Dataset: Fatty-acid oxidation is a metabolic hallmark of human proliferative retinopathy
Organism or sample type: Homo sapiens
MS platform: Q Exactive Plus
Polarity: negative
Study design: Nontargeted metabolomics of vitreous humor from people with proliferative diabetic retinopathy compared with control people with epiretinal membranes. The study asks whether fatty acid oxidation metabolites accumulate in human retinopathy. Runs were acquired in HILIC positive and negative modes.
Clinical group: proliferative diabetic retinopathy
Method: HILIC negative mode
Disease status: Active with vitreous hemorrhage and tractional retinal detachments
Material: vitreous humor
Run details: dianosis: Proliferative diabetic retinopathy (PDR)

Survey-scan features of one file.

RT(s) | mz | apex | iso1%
224 | 449.292 | 5.9e5 | 16
224 | 390.255 | 4.0e5 | -
224 | 101.061 | 2.5e5 | -
224 | 242.176 | 1.8e5 | -
224 | 364.239 | 4.7e5 | -
224 | 526.346 | 2.3e5 | -
224 | 178.087 | 1.5e5 | -
224 | 492.990 | 4.6e5 | -
224 | 253.075 | 3.8e5 | -
224 | 235.112 | 2.9e5 | -
224 | 539.323 | 1.8e5 | -
224 | 157.032 | 1.4e5 | -
225 | 365.223 | 4.9e5 | -
225 | 499.328 | 3.7e5 | -
225 | 246.981 | 2.3e5 | -
225 | 469.288 | 1.5e5 | -
225 | 665.125 | 1.9e5 | -
225 | 673.377 | 1.8e5 | -
225 | 241.092 | 1.6e5 | -
225 | 439.307 | 1.5e5 | -
225 | 467.302 | 3.4e5 | -
226 | 346.019 | 4.3e5 | -
226 | 256.111 | 3.1e5 | -
226 | 156.078 | 1.7e5 | -
226 | 337.111 | 9.6e5 | -
226 | 101.024 | 2.4e5 | -
226 | 583.121 | 2.2e5 | -
226 | 501.117 | 4.2e5 | -
226 | 617.349 | 2.4e5 | -
226 | 541.061 | 1.4e5 | -
226 | 209.066 | 4.8e5 | -
226 | 317.021 | 1.8e5 | -
226 | 451.307 | 1.6e5 | -
227 | 131.083 | 1.1e6 | -
227 | 217.003 | 6.7e5 | -
227 | 225.080 | 4.0e5 | -
227 | 108.996 | 3.3e5 | -
227 | 169.017 | 2.5e5 | -
227 | 739.003 | 2.4e5 | -
227 | 334.144 | 2.3e5 | -
